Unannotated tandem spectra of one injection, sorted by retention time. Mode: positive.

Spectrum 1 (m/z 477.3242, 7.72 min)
107.045 [1131]  123.053 [1120]  141.064 [9999]  142.069 [1026]  149.096 [1319]  203.151 [1340]  413.229 [1131]  417.304 [2817]  437.193 [1016]  477.324 [5004]

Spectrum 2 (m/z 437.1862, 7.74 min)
133.100 [604]  145.099 [521]  215.009 [459]  303.114 [482]  303.151 [778]  322.267 [599]  334.237 [442]  377.256 [588]  435.256 [918]  437.185 [9999]

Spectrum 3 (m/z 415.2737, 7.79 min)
119.084 [9999]  135.079 [1244]  135.116 [2025]  147.115 [1471]  149.131 [1300]  261.181 [1391]  357.273 [3366]  358.277 [1263]  413.257 [1824]  415.272 [2275]

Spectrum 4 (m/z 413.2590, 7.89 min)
117.070 [244]  119.084 [1623]  121.098 [212]  133.099 [279]  135.078 [507]  145.102 [246]  149.126 [269]  213.156 [210]  401.737 [222]  413.258 [9999]

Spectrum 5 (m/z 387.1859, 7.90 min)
147.115 [1105]  175.012 [9999]  176.015 [1359]  227.043 [998]  231.073 [905]  275.063 [1434]  309.253 [2036]  331.125 [6523]  332.126 [914]  355.256 [881]

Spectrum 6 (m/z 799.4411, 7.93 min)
337.251 [558]  355.256 [1045]  373.268 [1703]  391.276 [1919]  392.275 [679]  409.168 [7489]  410.167 [1784]  411.244 [704]  413.260 [9999]  414.263 [933]

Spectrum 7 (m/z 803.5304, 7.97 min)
389.224 [732]  409.165 [512]  411.244 [4924]  412.247 [1733]  413.260 [9999]  414.263 [3139]  415.263 [694]  431.274 [545]  437.189 [1150]  438.195 [779]

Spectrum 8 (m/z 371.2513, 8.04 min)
109.098 [559]  119.085 [1445]  135.079 [559]  145.098 [582]  247.131 [1194]  265.141 [2281]  268.258 [9999]  269.261 [1075]  283.154 [732]  355.260 [690]

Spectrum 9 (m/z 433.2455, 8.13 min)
105.068 [945]  107.085 [2805]  111.043 [849]  119.085 [9999]  120.089 [2101]  135.078 [7123]  136.080 [1045]  166.035 [1271]  331.223 [1035]  433.247 [2668]

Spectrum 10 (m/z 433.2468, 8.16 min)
91.055 [887]  107.084 [3940]  119.085 [9999]  120.086 [1612]  135.079 [7846]  136.081 [1562]  331.219 [1194]  333.239 [976]  375.246 [948]  433.247 [4314]

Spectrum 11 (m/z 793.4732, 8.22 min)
155.070 [293]  375.247 [539]  376.249 [466]  377.258 [344]  379.275 [1788]  380.279 [442]  433.247 [243]  437.186 [9999]  438.188 [3650]  439.195 [884]

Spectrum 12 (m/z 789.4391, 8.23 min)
119.084 [317]  373.230 [383]  375.245 [1860]  375.300 [343]  376.247 [492]  379.274 [690]  437.186 [9999]  438.188 [2286]  439.188 [488]  515.552 [333]

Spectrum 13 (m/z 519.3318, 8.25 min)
131.086 [1609]  141.063 [9999]  142.070 [1954]  184.073 [1422]  307.232 [1551]  308.211 [1250]  359.254 [1235]  417.302 [2485]  517.351 [2370]  519.331 [9237]

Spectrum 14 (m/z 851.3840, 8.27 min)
119.082 [207]  433.247 [871]  434.250 [357]  435.262 [1550]  436.264 [501]  437.186 [9999]  437.274 [1241]  438.190 [2160]  438.285 [604]  439.193 [564]

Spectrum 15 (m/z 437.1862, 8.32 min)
133.098 [676]  255.200 [705]  295.145 [662]  299.247 [696]  303.117 [558]  333.229 [632]  334.241 [523]  375.241 [1012]  435.265 [3474]  437.185 [9999]

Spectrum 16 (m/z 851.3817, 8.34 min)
135.084 [212]  433.248 [509]  434.255 [239]  435.264 [4111]  436.267 [1393]  437.186 [9999]  437.273 [713]  438.188 [2849]  438.276 [263]  439.192 [242]

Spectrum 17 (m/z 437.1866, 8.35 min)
119.083 [620]  235.175 [626]  295.152 [631]  303.116 [1172]  321.168 [705]  333.230 [859]  375.243 [1432]  434.247 [721]  435.264 [8490]  437.185 [9999]

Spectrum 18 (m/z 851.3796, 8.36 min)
358.277 [218]  433.248 [371]  435.265 [4592]  436.268 [1782]  437.186 [9999]  437.275 [922]  438.190 [2499]  438.275 [363]  439.192 [503]  457.319 [279]

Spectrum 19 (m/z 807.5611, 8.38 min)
357.273 [876]  358.274 [239]  413.264 [274]  415.276 [9999]  416.278 [3195]  417.281 [596]  433.283 [1095]  434.288 [316]  437.187 [283]  608.912 [198]

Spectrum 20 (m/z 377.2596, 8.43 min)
109.101 [3315]  133.099 [3501]  135.116 [4606]  147.114 [3535]  161.130 [4436]  163.146 [3203]  215.176 [3742]  357.271 [9999]  358.274 [2920]  377.259 [5200]

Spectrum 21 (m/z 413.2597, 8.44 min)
104.062 [512]  105.068 [550]  107.085 [1636]  117.068 [616]  119.084 [9999]  120.088 [601]  133.063 [662]  135.079 [2497]  136.082 [474]  413.257 [2910]

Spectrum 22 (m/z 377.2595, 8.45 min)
135.114 [4497]  147.114 [6152]  149.130 [4724]  161.130 [6254]  175.144 [5502]  193.120 [4028]  215.177 [3735]  247.165 [4248]  357.272 [9999]  377.259 [9091]

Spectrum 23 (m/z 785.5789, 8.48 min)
175.147 [537]  215.173 [743]  339.261 [1016]  340.265 [485]  355.258 [938]  357.272 [9999]  358.275 [2995]  359.280 [526]  373.228 [465]  437.183 [534]

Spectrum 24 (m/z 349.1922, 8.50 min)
123.045 [1981]  128.060 [1092]  217.019 [1108]  231.117 [1014]  249.008 [1061]  265.139 [1077]  266.970 [1061]  285.179 [1139]  295.222 [1123]  349.193 [9999]

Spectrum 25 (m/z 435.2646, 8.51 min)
295.144 [724]  303.114 [677]  321.163 [436]  333.233 [1727]  357.236 [757]  358.238 [411]  375.240 [1615]  376.242 [496]  433.256 [403]  435.265 [9999]

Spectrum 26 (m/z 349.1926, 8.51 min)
123.041 [2522]  133.054 [1030]  165.083 [1224]  181.105 [970]  233.110 [1194]  233.147 [1343]  234.152 [1268]  323.131 [1075]  328.207 [1149]  349.191 [9999]

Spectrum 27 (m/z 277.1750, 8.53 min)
109.061 [2741]  119.086 [3152]  133.063 [1788]  133.103 [1839]  135.079 [2556]  137.058 [9999]  138.059 [2505]  149.023 [2402]  161.097 [1584]  161.133 [1822]

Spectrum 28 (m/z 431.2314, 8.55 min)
107.084 [2505]  119.084 [9999]  135.077 [3896]  151.073 [2644]  195.134 [4433]  203.177 [2226]  235.165 [3239]  275.241 [2147]  321.156 [2147]  358.275 [2585]

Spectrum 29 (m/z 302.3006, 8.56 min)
95.086 [2812]  121.098 [1760]  131.082 [1514]  147.114 [1529]  240.273 [1924]  254.277 [4868]  255.284 [2335]  284.227 [1546]  284.292 [9999]  302.301 [2944]

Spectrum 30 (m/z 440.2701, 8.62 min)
98.984 [1860]  109.101 [1742]  119.084 [1312]  147.110 [1344]  155.009 [1301]  268.260 [1538]  299.253 [9999]  299.309 [1086]  300.256 [1774]  438.189 [1420]

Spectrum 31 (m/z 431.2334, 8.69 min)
107.086 [2109]  119.085 [3974]  121.100 [2127]  133.062 [2090]  135.079 [3540]  172.069 [2693]  175.110 [2241]  329.204 [3559]  371.212 [2429]  431.235 [9999]

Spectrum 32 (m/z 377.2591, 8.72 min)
121.101 [5649]  147.116 [5483]  161.129 [6713]  163.146 [4392]  195.135 [4289]  339.256 [5248]  357.270 [9999]  358.270 [4204]  375.243 [8012]  377.260 [9726]

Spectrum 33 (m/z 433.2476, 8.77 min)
133.060 [1468]  135.077 [1352]  135.116 [1443]  169.104 [1533]  195.132 [1185]  373.223 [1482]  406.160 [1352]  408.225 [1237]  431.233 [3337]  433.249 [9999]

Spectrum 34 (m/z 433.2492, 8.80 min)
107.088 [2624]  109.099 [1728]  119.083 [2303]  159.110 [2480]  333.229 [2927]  355.216 [1504]  373.225 [1632]  375.245 [1504]  431.234 [5375]  433.250 [9999]

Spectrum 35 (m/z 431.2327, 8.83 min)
119.084 [2734]  131.082 [2488]  135.081 [2340]  151.071 [2364]  235.159 [2389]  329.197 [3127]  330.209 [4851]  331.217 [2710]  373.228 [2536]  431.234 [9999]

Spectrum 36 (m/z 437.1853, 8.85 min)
128.031 [956]  202.127 [850]  301.113 [915]  303.119 [3227]  304.115 [1045]  331.180 [1242]  333.227 [874]  375.252 [931]  435.265 [3105]  437.186 [9999]

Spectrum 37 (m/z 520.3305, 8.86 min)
104.107 [2619]  124.998 [894]  135.114 [518]  175.103 [528]  184.070 [9999]  258.106 [685]  337.272 [627]  338.276 [537]  503.335 [922]  520.330 [1136]

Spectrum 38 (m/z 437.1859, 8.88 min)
139.054 [834]  151.072 [1208]  213.011 [1123]  331.186 [1775]  349.207 [1005]  352.241 [2235]  421.256 [984]  434.253 [984]  435.265 [4182]  437.184 [9999]

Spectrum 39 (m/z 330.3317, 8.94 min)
96.089 [1909]  97.070 [1116]  106.084 [1659]  119.086 [1865]  147.040 [1116]  149.129 [1131]  249.141 [1512]  264.126 [1189]  312.322 [1850]  330.329 [9999]

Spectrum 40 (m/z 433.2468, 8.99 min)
119.084 [1612]  161.133 [1488]  255.204 [1631]  313.158 [1577]  318.240 [1918]  319.186 [1918]  329.203 [1953]  373.221 [2347]  431.234 [3476]  433.249 [9999]

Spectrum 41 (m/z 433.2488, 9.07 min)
165.085 [560]  166.093 [608]  255.207 [679]  269.190 [697]  331.218 [959]  332.223 [834]  355.222 [745]  373.227 [864]  431.238 [584]  433.247 [9999]

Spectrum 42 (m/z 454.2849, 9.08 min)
136.055 [650]  155.005 [933]  163.148 [718]  176.053 [558]  239.235 [644]  282.275 [2270]  285.234 [583]  313.268 [9999]  314.273 [3527]  362.309 [705]

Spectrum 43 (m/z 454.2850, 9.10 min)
109.100 [855]  119.088 [718]  123.122 [784]  165.083 [665]  231.135 [659]  282.274 [1573]  283.278 [689]  313.268 [9999]  314.273 [2632]  323.159 [707]

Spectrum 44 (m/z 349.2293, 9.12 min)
93.073 [573]  98.972 [994]  109.099 [719]  154.101 [662]  159.121 [662]  179.059 [654]  293.175 [751]  311.178 [856]  347.216 [1373]  349.229 [9999]

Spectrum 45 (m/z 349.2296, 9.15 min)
122.080 [593]  126.984 [584]  172.087 [593]  173.019 [593]  176.998 [593]  183.098 [690]  187.029 [646]  204.081 [611]  217.124 [611]  349.227 [9999]

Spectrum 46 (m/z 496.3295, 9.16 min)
104.106 [1695]  124.998 [560]  165.090 [384]  184.070 [9999]  184.104 [441]  185.073 [866]  313.270 [756]  314.270 [445]  478.325 [662]  496.330 [1322]

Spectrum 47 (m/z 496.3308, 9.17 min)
104.106 [2137]  124.998 [657]  165.086 [411]  166.059 [274]  184.070 [9999]  185.073 [988]  258.107 [267]  313.268 [601]  478.319 [526]  496.330 [1647]

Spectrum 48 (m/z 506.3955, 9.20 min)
104.107 [7411]  132.100 [2624]  133.102 [640]  177.161 [337]  185.131 [417]  192.051 [291]  201.085 [437]  231.124 [555]  279.209 [333]  506.395 [9999]

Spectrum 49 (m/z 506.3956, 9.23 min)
104.107 [9877]  105.110 [1603]  132.101 [3872]  153.015 [494]  197.192 [510]  231.127 [427]  245.075 [473]  307.144 [453]  462.420 [484]  506.397 [9999]

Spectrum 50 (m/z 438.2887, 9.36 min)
98.982 [1409]  137.092 [1022]  155.009 [1745]  203.175 [1047]  266.280 [9999]  267.283 [1870]  284.288 [1322]  317.173 [1234]  353.198 [1110]  364.253 [1384]

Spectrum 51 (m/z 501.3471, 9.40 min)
212.064 [557]  248.087 [557]  255.051 [565]  278.051 [675]  306.924 [574]  359.722 [701]  361.008 [574]  389.207 [582]  486.247 [574]  501.346 [9999]

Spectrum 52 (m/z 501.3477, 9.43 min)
135.119 [1628]  227.065 [749]  246.066 [586]  265.110 [586]  301.268 [698]  311.187 [922]  345.169 [930]  435.794 [655]  499.368 [1137]  501.347 [9999]

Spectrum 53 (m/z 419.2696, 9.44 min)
133.101 [976]  199.146 [1023]  215.174 [1061]  232.146 [1052]  315.221 [939]  359.254 [4235]  360.252 [967]  399.366 [1211]  417.256 [2893]  419.269 [9999]

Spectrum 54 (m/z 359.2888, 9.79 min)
107.084 [4975]  109.100 [3476]  121.100 [5805]  133.099 [4250]  135.115 [9999]  147.117 [3862]  149.131 [7489]  163.147 [3701]  181.119 [3298]  195.135 [3459]

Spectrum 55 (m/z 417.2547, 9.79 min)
119.082 [612]  137.059 [978]  145.101 [685]  215.176 [607]  315.226 [1243]  316.228 [714]  339.224 [597]  341.170 [660]  357.235 [778]  417.254 [9999]

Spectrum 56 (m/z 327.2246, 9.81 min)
95.088 [1509]  97.064 [962]  109.105 [1341]  111.116 [1021]  113.056 [1413]  123.121 [2197]  135.115 [1033]  163.142 [1271]  325.218 [1092]  327.224 [9999]

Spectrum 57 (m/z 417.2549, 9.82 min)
119.084 [1241]  121.097 [1016]  133.101 [781]  135.114 [825]  137.057 [797]  215.177 [921]  315.222 [1174]  357.237 [1769]  358.239 [1510]  417.255 [9999]

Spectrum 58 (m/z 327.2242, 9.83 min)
95.083 [1754]  109.099 [1261]  111.028 [811]  121.014 [921]  135.115 [976]  175.143 [1053]  307.251 [899]  308.148 [976]  325.207 [1086]  327.224 [9999]

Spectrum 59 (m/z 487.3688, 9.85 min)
127.155 [1434]  208.105 [1492]  217.127 [1686]  281.132 [1299]  305.891 [1395]  313.266 [6879]  314.273 [1318]  351.169 [1531]  383.214 [1279]  487.368 [9999]

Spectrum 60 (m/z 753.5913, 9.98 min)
135.115 [1097]  149.131 [1555]  163.145 [1084]  195.134 [1706]  249.181 [1170]  263.197 [1087]  323.267 [1271]  341.279 [1797]  359.289 [9999]  360.293 [2673]

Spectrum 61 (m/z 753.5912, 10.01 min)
135.115 [942]  149.130 [1518]  163.146 [1037]  195.134 [1428]  249.180 [1092]  263.196 [1050]  323.267 [996]  341.278 [1315]  359.289 [9999]  360.292 [2678]

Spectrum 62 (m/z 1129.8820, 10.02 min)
163.145 [482]  195.136 [623]  245.222 [473]  263.194 [421]  277.211 [385]  323.269 [711]  341.279 [1626]  342.282 [620]  359.289 [9999]  360.292 [1943]

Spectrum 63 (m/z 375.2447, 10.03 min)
95.052 [833]  95.085 [1142]  109.098 [864]  121.101 [1852]  149.131 [1214]  159.112 [998]  163.137 [1163]  185.126 [1492]  335.187 [1101]  375.246 [9999]

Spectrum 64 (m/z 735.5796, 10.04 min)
135.116 [2486]  149.131 [3664]  169.123 [2394]  319.215 [2724]  341.280 [2854]  359.287 [9999]  360.294 [2946]  375.242 [2412]  413.217 [2228]  417.251 [2265]

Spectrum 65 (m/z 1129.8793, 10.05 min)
223.164 [730]  237.186 [617]  245.223 [788]  263.197 [823]  323.267 [1009]  341.278 [3305]  359.288 [9999]  359.341 [656]  360.295 [3239]  361.305 [684]

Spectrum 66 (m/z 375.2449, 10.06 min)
106.007 [1228]  149.097 [1850]  159.116 [1675]  163.148 [2153]  199.141 [1515]  335.183 [1691]  353.200 [1914]  355.208 [1323]  371.211 [2153]  375.244 [9999]

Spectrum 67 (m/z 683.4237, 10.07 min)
307.216 [676]  308.221 [1151]  345.198 [792]  349.225 [619]  353.187 [756]  373.227 [576]  375.244 [1310]  389.262 [597]  512.304 [576]  683.423 [9999]

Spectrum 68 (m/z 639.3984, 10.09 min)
301.136 [989]  307.213 [798]  319.215 [1057]  327.227 [1078]  341.198 [1542]  344.223 [859]  345.232 [1112]  363.208 [2639]  364.208 [1071]  639.400 [9999]

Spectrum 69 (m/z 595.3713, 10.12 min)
279.227 [850]  297.247 [515]  301.136 [5488]  302.141 [1189]  317.199 [1009]  318.156 [520]  319.220 [9999]  320.222 [2683]  321.222 [545]  595.372 [9145]

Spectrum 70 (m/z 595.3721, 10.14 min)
151.146 [513]  227.060 [553]  301.137 [4343]  302.140 [886]  317.201 [1365]  319.220 [9999]  320.225 [1987]  321.228 [544]  415.261 [478]  595.373 [7255]

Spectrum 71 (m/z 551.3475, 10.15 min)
136.072 [516]  257.156 [505]  273.175 [992]  276.130 [493]  408.179 [476]  465.242 [792]  509.249 [476]  525.273 [757]  535.269 [614]  551.347 [9999]

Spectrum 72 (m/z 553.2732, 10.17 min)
156.078 [495]  415.201 [402]  465.224 [816]  481.246 [484]  509.248 [938]  510.251 [724]  525.274 [920]  526.283 [532]  551.347 [5537]  553.273 [9999]

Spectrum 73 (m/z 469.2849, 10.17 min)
98.984 [5717]  140.068 [990]  147.118 [1485]  155.009 [9999]  173.019 [3403]  216.077 [1114]  229.044 [1064]  242.799 [1064]  275.143 [916]  301.116 [953]

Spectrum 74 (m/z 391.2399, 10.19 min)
113.000 [1129]  121.099 [1365]  133.097 [1070]  149.127 [1224]  161.129 [1106]  331.216 [2376]  332.234 [1012]  339.263 [1306]  357.280 [1423]  391.238 [9999]

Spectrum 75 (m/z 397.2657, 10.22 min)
105.069 [3237]  107.084 [2418]  135.083 [2910]  135.117 [2644]  147.111 [2315]  149.128 [2663]  163.147 [2788]  203.173 [3833]  353.186 [2929]  397.263 [9999]

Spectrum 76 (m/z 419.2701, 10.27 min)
121.099 [931]  133.096 [1297]  145.099 [1047]  148.121 [1244]  161.128 [1334]  215.176 [895]  357.227 [1208]  358.277 [1861]  417.255 [1450]  419.270 [9999]

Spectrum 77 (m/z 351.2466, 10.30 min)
107.083 [1286]  109.096 [1394]  167.061 [937]  205.114 [817]  247.168 [829]  289.244 [1034]  317.288 [950]  321.137 [817]  321.199 [1526]  351.245 [9999]

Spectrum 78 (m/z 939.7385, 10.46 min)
339.215 [2298]  340.219 [406]  357.227 [4370]  358.229 [1131]  375.236 [1467]  376.239 [299]  639.479 [9999]  640.481 [4411]  641.483 [1033]  643.470 [179]

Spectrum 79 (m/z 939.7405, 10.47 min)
321.204 [145]  339.217 [2090]  340.220 [490]  357.226 [3852]  358.230 [847]  375.236 [1649]  376.238 [264]  639.479 [9999]  640.481 [3601]  641.483 [926]

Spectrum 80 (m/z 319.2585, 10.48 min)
95.050 [1802]  107.085 [1412]  113.059 [9999]  114.062 [1050]  135.115 [1665]  139.075 [1211]  145.098 [1236]  147.116 [1146]  159.116 [1233]  163.146 [1023]

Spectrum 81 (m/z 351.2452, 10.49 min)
123.078 [6127]  124.083 [2197]  137.093 [1922]  151.108 [3352]  179.141 [9999]  180.148 [2527]  293.206 [5507]  294.208 [2925]  349.271 [7446]  351.250 [2925]

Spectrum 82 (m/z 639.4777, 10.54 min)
135.115 [3613]  287.269 [4982]  305.278 [2844]  323.251 [4440]  323.290 [8363]  337.266 [4587]  339.217 [9418]  357.226 [9999]  358.229 [2778]  375.237 [4709]

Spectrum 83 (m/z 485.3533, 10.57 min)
155.005 [432]  185.126 [629]  187.072 [381]  205.091 [425]  313.272 [425]  321.273 [2575]  322.275 [747]  339.214 [432]  357.228 [409]  485.354 [9999]

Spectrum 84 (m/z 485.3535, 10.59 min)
188.069 [424]  205.092 [443]  313.271 [396]  321.273 [2107]  322.277 [1372]  339.211 [462]  483.295 [476]  483.347 [500]  483.382 [453]  485.354 [9999]

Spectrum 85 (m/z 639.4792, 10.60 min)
121.101 [4714]  135.115 [4865]  283.259 [4040]  287.270 [6918]  305.280 [4419]  323.251 [3354]  323.289 [9999]  337.266 [5507]  339.216 [4489]  357.227 [4094]

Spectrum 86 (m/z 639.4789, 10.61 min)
109.101 [3230]  121.100 [3706]  135.116 [4838]  287.270 [4646]  305.280 [3564]  323.251 [3955]  323.289 [9999]  337.267 [5859]  339.215 [4170]  357.226 [4494]

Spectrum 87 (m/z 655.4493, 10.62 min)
299.111 [2539]  321.235 [2734]  336.170 [5624]  337.177 [9262]  339.179 [3276]  354.186 [2261]  355.188 [9999]  356.193 [2944]  359.251 [8158]  373.183 [2397]

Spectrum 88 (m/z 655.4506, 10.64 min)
299.110 [2225]  321.236 [7411]  336.171 [4672]  337.177 [7514]  339.179 [2949]  355.188 [9999]  356.192 [2315]  357.190 [2275]  359.250 [8559]  371.183 [2964]

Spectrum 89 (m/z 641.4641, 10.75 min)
135.116 [1289]  141.126 [1221]  253.248 [1590]  281.244 [2090]  287.269 [1081]  299.254 [5165]  321.232 [1203]  323.288 [1618]  343.217 [9999]  344.220 [2418]

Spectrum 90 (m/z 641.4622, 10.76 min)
141.125 [1036]  245.224 [782]  253.251 [782]  281.244 [1562]  299.252 [5341]  300.258 [1183]  321.235 [1017]  323.291 [1083]  343.217 [9999]  344.221 [2148]

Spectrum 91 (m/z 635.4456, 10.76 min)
281.246 [1649]  299.253 [2113]  321.235 [9203]  322.237 [2778]  337.200 [8197]  338.205 [2003]  355.211 [9999]  356.213 [1875]  373.220 [4152]  635.444 [2431]

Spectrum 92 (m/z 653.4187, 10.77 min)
215.054 [2035]  271.079 [2109]  321.235 [3542]  353.171 [3676]  355.173 [2632]  370.184 [1753]  371.183 [9999]  372.186 [2092]  373.182 [5390]  375.180 [1742]

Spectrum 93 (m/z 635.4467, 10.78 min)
299.253 [2361]  321.235 [9364]  322.237 [1684]  337.201 [8764]  338.205 [1258]  339.192 [1127]  355.211 [9999]  356.212 [2317]  373.221 [5229]  635.446 [3701]

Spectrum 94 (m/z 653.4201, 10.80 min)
215.053 [1983]  271.079 [2272]  321.236 [1774]  352.167 [1433]  353.171 [2925]  355.172 [2531]  371.182 [9999]  372.186 [1947]  373.184 [4907]  375.179 [2199]

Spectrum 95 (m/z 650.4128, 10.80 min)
215.054 [1745]  321.235 [1319]  350.148 [1448]  352.168 [3960]  353.171 [4753]  355.173 [2160]  370.185 [2871]  371.181 [9999]  372.186 [2614]  373.183 [4111]

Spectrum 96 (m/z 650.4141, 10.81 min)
271.080 [1163]  321.236 [2126]  350.150 [2156]  352.168 [3166]  353.173 [3217]  355.174 [1627]  370.186 [2087]  371.184 [9999]  372.188 [2531]  373.183 [3637]

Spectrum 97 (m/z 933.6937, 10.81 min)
337.202 [1072]  338.203 [260]  343.214 [329]  355.211 [2561]  356.213 [480]  373.220 [1071]  374.226 [215]  635.447 [9999]  636.449 [4465]  637.453 [925]

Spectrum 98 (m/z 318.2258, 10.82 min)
95.086 [5419]  107.085 [3823]  123.116 [4885]  133.100 [3337]  135.117 [3503]  141.127 [9999]  161.134 [3222]  165.088 [3286]  253.247 [5512]  281.248 [3171]

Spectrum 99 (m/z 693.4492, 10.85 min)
198.126 [4729]  321.236 [3762]  353.170 [2671]  358.259 [9999]  358.762 [4138]  370.174 [4138]  371.183 [9691]  373.184 [3547]  388.183 [4128]  393.203 [3281]

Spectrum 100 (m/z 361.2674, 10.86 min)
109.104 [1214]  137.057 [1030]  168.112 [1322]  189.117 [1147]  198.124 [1186]  263.229 [1020]  321.241 [1214]  337.201 [1545]  355.208 [1137]  361.265 [9999]

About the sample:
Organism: Homo sapiens
Acquired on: maXis
Study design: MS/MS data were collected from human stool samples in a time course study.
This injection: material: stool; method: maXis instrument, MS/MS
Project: Human Stool Study from Human Stool
Accession: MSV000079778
